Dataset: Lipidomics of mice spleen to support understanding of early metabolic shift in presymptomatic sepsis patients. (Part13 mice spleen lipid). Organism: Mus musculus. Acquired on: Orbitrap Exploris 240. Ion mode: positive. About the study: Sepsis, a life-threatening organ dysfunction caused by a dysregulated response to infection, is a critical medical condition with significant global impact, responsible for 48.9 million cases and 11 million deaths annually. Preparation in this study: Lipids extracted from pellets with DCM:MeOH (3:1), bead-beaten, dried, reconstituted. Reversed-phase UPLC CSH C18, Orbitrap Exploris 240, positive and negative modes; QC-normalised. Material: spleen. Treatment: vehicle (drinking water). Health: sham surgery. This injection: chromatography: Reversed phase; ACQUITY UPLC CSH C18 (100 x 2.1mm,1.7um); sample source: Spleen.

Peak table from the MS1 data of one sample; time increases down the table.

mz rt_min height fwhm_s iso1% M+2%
1169.363 13.29 4.5e5 5 - -
812.223 13.29 4.4e5 4 - -
766.121 13.29 4.3e5 7 - -
782.466 13.29 4.1e5 7 - -
837.740 13.29 4.1e5 7 - -
808.476 13.29 3.7e5 8 - -
1125.832 13.29 3.6e5 13 - -
813.684 13.30 1.6e6 5 57 -
800.255 13.30 1.0e6 2 - -
776.617 13.30 9.8e5 5 52 -
1224.325 13.30 8.2e5 3 64 -
746.889 13.30 7.4e5 7 - -
819.725 13.30 7.2e5 4 - -
771.124 13.30 6.9e5 5 - -
845.121 13.30 6.6e5 4 - -
806.716 13.30 6.6e5 7 - -
859.631 13.30 6.5e5 8 - -
1222.326 13.30 6.1e5 7 105 -
821.481 13.30 5.9e5 5 - -
782.355 13.30 5.6e5 5 - -
776.077 13.30 5.6e5 6 - -
815.850 13.30 5.5e5 5 - -
805.098 13.30 5.1e5 8 - -
870.638 13.30 5.1e5 7 - -
755.001 13.30 4.9e5 4 - -
795.257 13.30 4.9e5 8 - -
824.609 13.30 4.8e5 13 - -
826.859 13.30 4.6e5 6 - -
759.449 13.30 4.5e5 6 - -
759.673 13.30 4.3e5 9 - -
865.136 13.30 4.3e5 4 - -
867.014 13.30 4.2e5 5 - -
776.128 13.30 3.9e5 3 - -
838.116 13.30 3.8e5 6 - -
857.634 13.30 3.7e5 10 - -
727.544 13.30 2.7e5 7 - -
830.650 13.32 2.6e6 4 58 -
806.600 13.32 1.3e6 7 - -
772.583 13.32 1.3e6 7 - -
808.261 13.32 5.5e5 4 - -
950.704 13.32 5.0e5 7 - -
782.243 13.32 4.8e5 5 - -
874.670 13.32 4.4e5 4 - -
927.690 13.32 4.0e5 10 - -
779.021 13.32 3.7e5 7 - -
848.873 13.32 3.7e5 7 - -
800.144 13.32 3.6e5 4 - -
784.020 13.32 3.4e5 6 - -
1169.114 13.32 3.1e5 5 - -
1010.252 13.32 2.8e5 5 - -
819.604 13.33 8.2e5 10 - -
846.624 13.33 6.9e5 6 - -
772.681 13.33 6.6e5 6 - -
848.621 13.33 6.0e5 9 - -
788.692 13.33 5.9e5 3 - -
787.133 13.33 5.6e5 6 - -
814.596 13.33 5.3e5 10 - -
762.785 13.33 4.8e5 7 - -
790.249 13.33 4.6e5 3 - -
826.734 13.33 4.4e5 6 - -
797.031 13.33 4.3e5 5 - -
841.494 13.33 4.1e5 7 - -
816.486 13.33 3.9e5 4 - -
772.459 13.33 3.8e5 4 - -
834.235 13.33 3.1e5 7 - -
950.908 13.33 3.0e5 9 - -
839.494 13.33 2.7e5 6 - -
790.473 13.34 5.6e5 5 - -
808.149 13.34 5.2e5 3 - -
798.257 13.34 5.2e5 8 - -
785.467 13.34 5.2e5 5 - -
780.798 13.34 4.6e5 6 - -
780.686 13.34 4.4e5 5 - -
852.252 13.34 4.3e5 6 - -
774.352 13.34 4.0e5 3 - -
962.516 13.34 3.9e5 3 - -
1198.387 13.34 3.5e5 4 - -
1198.636 13.34 3.4e5 7 - -
814.776 13.34 3.1e5 6 - -
644.598 13.35 1.3e6 4 41 -
605.585 13.35 1.1e6 3 46 -
626.514 13.35 8.5e5 5 - -
666.580 13.35 6.7e5 3 - -
775.572 13.35 5.6e5 6 - -
817.604 13.35 5.3e5 11 - -
787.023 13.35 5.3e5 6 - -
974.124 13.35 3.7e5 5 - -
848.654 13.35 3.7e5 7 - -
610.540 13.36 2.1e6 4 41 -
833.609 13.36 7.4e5 5 - -
570.548 13.36 5.0e5 3 - -
746.558 13.36 4.7e5 4 - -
804.929 13.36 4.6e5 7 - -
717.685 13.36 4.3e5 7 - -
1311.252 13.36 2.9e5 9 95 75
638.656 13.37 1.7e6 7 43 -
892.297 13.37 7.9e5 4 77 92
884.714 13.37 6.7e5 4 49 -
964.302 13.37 6.5e5 3 - -
828.651 13.37 6.4e5 6 57 -
824.279 13.37 5.6e5 5 - -
610.625 13.37 5.3e5 13 - -
793.582 13.37 4.9e5 10 - -
985.731 13.37 4.7e5 8 - -
997.140 13.37 4.7e5 3 - -
936.266 13.37 4.6e5 4 - -
1029.179 13.37 4.5e5 5 - -
1227.656 13.37 4.2e5 7 - -
844.999 13.37 4.1e5 7 - -
795.142 13.37 3.8e5 6 - -
985.531 13.37 3.4e5 7 - -
1227.405 13.37 3.1e5 7 - -
927.489 13.37 2.9e5 5 - -
587.549 13.37 2.9e5 7 - -
565.567 13.38 1.7e6 6 39 -
802.632 13.38 1.1e6 7 53 -
1050.154 13.38 9.8e5 5 - -
835.617 13.38 5.3e5 11 - -
1008.950 13.38 4.6e5 6 - -
848.514 13.38 4.5e5 3 - -
997.340 13.38 4.3e5 8 - -
850.501 13.38 3.5e5 7 - -
962.116 13.38 3.2e5 6 - -
624.641 13.38 3.1e5 5 - -
1241.920 13.38 2.9e5 5 - -
1072.234 13.39 2.3e6 6 97 98
1139.255 13.39 1.5e6 6 42 -
1051.154 13.39 1.2e6 5 59 43
844.647 13.39 5.1e5 4 65 -
1256.187 13.39 5.0e5 8 90 -
1255.279 13.39 4.4e5 14 - -
1133.276 13.39 4.0e5 5 - -
1271.441 13.39 3.0e5 7 - -
790.085 13.39 2.7e5 4 - -
758.222 13.40 2.0e6 4 - -
759.223 13.40 1.7e6 4 66 39
1049.154 13.40 9.1e5 5 - -
1164.284 13.40 8.9e5 7 - -
1065.133 13.40 7.1e5 5 - -
840.651 13.40 5.5e5 5 - -
853.470 13.40 4.7e5 3 - -
834.121 13.40 4.2e5 5 - -
791.586 13.40 4.1e5 5 80 -
1020.157 13.40 3.8e5 5 - -
833.951 13.40 3.6e5 5 - -
1132.277 13.40 2.8e5 5 - -
1043.976 13.40 2.5e5 5 - -
1194.221 13.41 2.5e6 21 113 -
804.591 13.41 2.5e6 4 48 -
1086.250 13.41 2.0e6 6 96 98
799.668 13.41 1.7e6 5 61 -
802.573 13.41 1.5e6 5 51 -
1066.134 13.41 8.9e5 5 86 54
824.554 13.41 6.6e5 3 41 -
1027.180 13.41 4.7e5 5 89 -
853.304 13.41 3.8e5 3 - -
770.606 13.41 3.8e5 5 - -
1020.559 13.41 3.6e5 6 - -
1237.262 13.41 3.6e5 13 - -
831.610 13.41 3.3e5 4 - -
1032.167 13.41 3.0e5 7 - -
1314.722 13.41 2.8e5 4 - -
725.831 13.41 2.5e5 5 - -
1009.351 13.41 2.5e5 5 - -
754.571 13.41 2.4e5 5 - -
886.525 13.41 2.3e5 3 - -
734.569 13.41 2.3e5 11 - -
1254.191 13.41 2.2e5 7 - -
1250.283 13.42 1.7e6 28 115 -
1253.282 13.42 1.6e6 13 - -
800.268 13.42 5.2e5 3 61 -
818.195 13.42 3.7e5 3 - -
1222.248 13.42 3.6e5 12 - -
843.463 13.42 3.1e5 3 - -
432.280 13.42 3.0e5 13 - -
1285.448 13.42 3.0e5 3 - -
670.222 13.42 2.8e5 3 - -
1310.251 13.42 2.5e5 5 - -
1031.965 13.42 2.3e5 5 - -
1270.938 13.42 2.3e5 7 - -
1043.575 13.42 2.3e5 6 - -
882.156 13.42 2.2e5 5 101 -
983.715 13.42 2.2e5 3 - -
774.637 13.44 2.7e6 8 47 14
649.517 13.44 1.3e6 3 49 -
644.561 13.44 1.0e6 3 47 -
709.515 13.44 9.2e5 22 34 -
665.492 13.44 8.0e5 3 40 -
627.535 13.44 5.4e5 3 - -
1043.775 13.44 3.7e5 4 - -
882.325 13.44 3.6e5 6 - -
913.237 13.44 2.8e5 3 - -
863.312 13.44 2.7e5 4 - -
962.517 13.44 2.6e5 4 - -
1314.468 13.44 2.6e5 5 - -
1032.366 13.44 2.4e5 4 - -
970.298 13.45 7.7e5 3 61 -
1055.384 13.45 5.0e5 5 - -
1066.791 13.45 4.3e5 6 - -
1078.801 13.45 3.6e5 5 - -
